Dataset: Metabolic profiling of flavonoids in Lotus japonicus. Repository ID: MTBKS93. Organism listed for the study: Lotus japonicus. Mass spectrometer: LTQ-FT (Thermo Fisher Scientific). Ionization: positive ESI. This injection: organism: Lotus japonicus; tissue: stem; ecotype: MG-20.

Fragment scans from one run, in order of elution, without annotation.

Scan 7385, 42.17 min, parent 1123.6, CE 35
x <- c(1065.6, 1066.7, 1105.7, 1067.7, 1106.7, 994.5, 1107.7, 1095.7, 1037.7, 995.6)
y <- c(999, 697, 267, 223, 136, 75, 59, 53, 39, 39)

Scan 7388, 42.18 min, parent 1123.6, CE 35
x <- c(1065.7, 1066.6, 1105.6, 1067.7, 1106.7, 994.6, 995.6, 1037.5, 1107.8, 1095.6, 1038.6)
y <- c(999, 611, 235, 165, 162, 73, 47, 41, 38, 37, 33)

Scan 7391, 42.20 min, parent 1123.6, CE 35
x <- c(1065.6, 1066.6, 1105.6, 1067.7, 1106.7, 994.6, 995.6, 1107.8, 1037.6, 1095.7)
y <- c(999, 644, 233, 184, 145, 56, 42, 42, 33, 32)

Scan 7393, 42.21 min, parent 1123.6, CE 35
x <- c(1065.6, 1066.7, 1105.7, 1067.6, 1106.7, 994.6, 1107.7, 995.6, 1095.6, 1037.7)
y <- c(999, 635, 243, 182, 169, 72, 49, 48, 37, 33)

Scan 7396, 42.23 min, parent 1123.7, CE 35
x <- c(1065.6, 1066.6, 1105.6, 1067.7, 1106.7, 994.6, 1107.7, 995.6, 1095.7, 1037.7, 1038.6)
y <- c(999, 678, 243, 220, 156, 76, 58, 54, 39, 37, 32)

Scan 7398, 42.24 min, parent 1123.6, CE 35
x <- c(1065.6, 1066.6, 1105.7, 1067.6, 1106.6, 994.6, 1107.7, 995.7, 1095.7)
y <- c(999, 648, 250, 195, 145, 76, 55, 48, 37)

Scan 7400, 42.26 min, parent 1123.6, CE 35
x <- c(1065.7, 1066.6, 1105.6, 1067.7, 1106.6, 994.6, 995.6, 1107.9, 1095.6)
y <- c(999, 566, 237, 172, 143, 78, 36, 35, 32)

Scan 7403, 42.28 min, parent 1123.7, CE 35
x <- c(1065.6, 1066.6, 1105.7, 1067.6, 1106.7, 994.6, 1107.8, 1095.7, 1037.7, 995.6)
y <- c(999, 533, 202, 192, 138, 73, 45, 43, 39, 37)

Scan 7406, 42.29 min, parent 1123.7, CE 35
x <- c(1065.6, 1066.6, 1105.6, 1067.7, 1106.6, 994.5, 1107.7, 995.6, 1037.7)
y <- c(999, 612, 247, 225, 155, 77, 72, 44, 32)

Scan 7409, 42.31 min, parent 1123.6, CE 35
x <- c(1065.6, 1066.7, 1105.7, 1067.7, 1106.7, 994.6, 1107.8, 995.6, 1037.6, 1095.7)
y <- c(999, 558, 251, 174, 168, 77, 51, 36, 34, 31)

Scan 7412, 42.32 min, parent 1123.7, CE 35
x <- c(1065.6, 1066.6, 1105.7, 1067.7, 1106.6, 994.6, 1107.6, 1095.6, 995.6, 1037.6)
y <- c(999, 615, 210, 171, 159, 67, 58, 46, 34, 32)

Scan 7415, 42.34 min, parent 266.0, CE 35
x <- c(249.0)
y <- c(999)

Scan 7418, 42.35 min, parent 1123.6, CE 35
x <- c(1065.7, 1066.6, 1105.6, 1067.6, 1106.6, 994.5, 1107.7, 995.6, 1037.6, 1095.6, 1038.6, 1096.7)
y <- c(999, 616, 224, 188, 169, 78, 50, 49, 40, 34, 34, 31)

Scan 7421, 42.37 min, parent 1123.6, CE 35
x <- c(1065.7, 1066.6, 1105.7, 1067.6, 1106.6, 994.5, 1107.6, 995.6, 1037.7)
y <- c(999, 575, 219, 179, 153, 71, 63, 43, 34)

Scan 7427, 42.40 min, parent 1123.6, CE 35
x <- c(1065.6, 1066.7, 1105.7, 1067.7, 1106.7, 994.6, 1107.7, 995.6, 1095.6, 1037.7)
y <- c(999, 607, 224, 188, 144, 79, 64, 46, 40, 36)

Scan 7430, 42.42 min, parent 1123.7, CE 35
x <- c(1065.6, 1066.6, 1105.7, 1067.6, 1106.6, 994.6, 1107.7, 995.6, 1037.6, 1095.5)
y <- c(999, 590, 260, 230, 151, 71, 52, 46, 41, 39)

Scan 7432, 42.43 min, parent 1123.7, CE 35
x <- c(1065.7, 1066.7, 1105.7, 1067.7, 1106.7, 994.6, 1107.8, 995.6, 1037.7, 1095.6)
y <- c(999, 640, 261, 202, 160, 79, 55, 51, 40, 34)

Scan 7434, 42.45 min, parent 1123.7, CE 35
x <- c(1065.6, 1066.6, 1105.7, 1067.7, 1106.6, 994.6, 1107.7, 995.6, 1095.6, 1037.6, 1038.5)
y <- c(999, 615, 250, 199, 153, 61, 54, 46, 35, 34, 32)

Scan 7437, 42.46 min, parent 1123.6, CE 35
x <- c(1065.6, 1066.6, 1105.6, 1067.7, 1106.6, 994.5, 1107.8, 1037.6, 995.5, 1095.7)
y <- c(999, 637, 226, 191, 150, 85, 57, 44, 42, 36)

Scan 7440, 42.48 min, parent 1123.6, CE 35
x <- c(1065.6, 1066.6, 1105.6, 1067.6, 1106.7, 994.6, 995.6, 1037.5, 1107.7, 1095.7)
y <- c(999, 612, 214, 174, 140, 62, 47, 39, 39, 33)

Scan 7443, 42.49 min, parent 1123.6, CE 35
x <- c(1065.6, 1066.6, 1105.6, 1067.6, 1106.6, 994.6, 1107.7, 995.5, 1037.6, 1095.6)
y <- c(999, 639, 242, 185, 134, 71, 55, 49, 34, 31)

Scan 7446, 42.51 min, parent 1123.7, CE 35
x <- c(1065.6, 1066.6, 1105.7, 1067.7, 1106.7, 994.6, 995.6, 1107.8, 1037.6)
y <- c(999, 677, 257, 212, 182, 83, 64, 41, 34)

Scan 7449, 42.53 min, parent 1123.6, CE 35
x <- c(1065.7, 1066.6, 1105.7, 1067.8, 1106.7, 994.6, 1107.7, 1037.7, 1095.7, 995.6)
y <- c(999, 619, 230, 171, 151, 62, 57, 40, 34, 33)

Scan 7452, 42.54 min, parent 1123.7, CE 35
x <- c(1065.6, 1066.7, 1105.7, 1067.8, 1106.7, 994.5, 995.7, 1107.7, 1037.6, 1095.7)
y <- c(999, 650, 218, 189, 161, 71, 57, 51, 38, 36)

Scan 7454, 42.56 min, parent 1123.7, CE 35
x <- c(1065.6, 1066.6, 1105.6, 1067.7, 1106.7, 994.6, 1107.7, 995.6, 863.5, 1095.7)
y <- c(999, 578, 206, 192, 141, 65, 54, 46, 36, 35)

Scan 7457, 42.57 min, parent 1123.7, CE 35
x <- c(1065.6, 1066.6, 1105.7, 1067.7, 1106.6, 994.7, 1107.7, 1095.6, 995.6)
y <- c(999, 658, 267, 237, 137, 76, 70, 34, 32)

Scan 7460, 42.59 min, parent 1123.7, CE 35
x <- c(1065.6, 1066.6, 1105.6, 1067.6, 1106.7, 994.6, 1107.6, 995.6, 1037.7, 1095.7)
y <- c(999, 581, 199, 176, 142, 76, 51, 45, 37, 37)

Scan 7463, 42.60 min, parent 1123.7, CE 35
x <- c(1065.6, 1066.6, 1105.7, 1067.7, 1106.7, 994.6, 995.6, 1095.6, 1107.7, 1037.6)
y <- c(999, 687, 219, 205, 161, 71, 53, 47, 46, 44)

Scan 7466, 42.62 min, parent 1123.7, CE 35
x <- c(1065.7, 1066.7, 1105.7, 1067.6, 1106.7, 994.6, 1107.8, 995.7, 1037.7, 1038.7, 1095.6, 863.4)
y <- c(999, 674, 255, 211, 174, 108, 60, 60, 57, 42, 41, 31)

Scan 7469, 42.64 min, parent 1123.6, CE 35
x <- c(1065.6, 1066.6, 1105.7, 1067.7, 1106.7, 994.6, 995.6, 1107.7)
y <- c(999, 597, 255, 190, 175, 68, 52, 47)
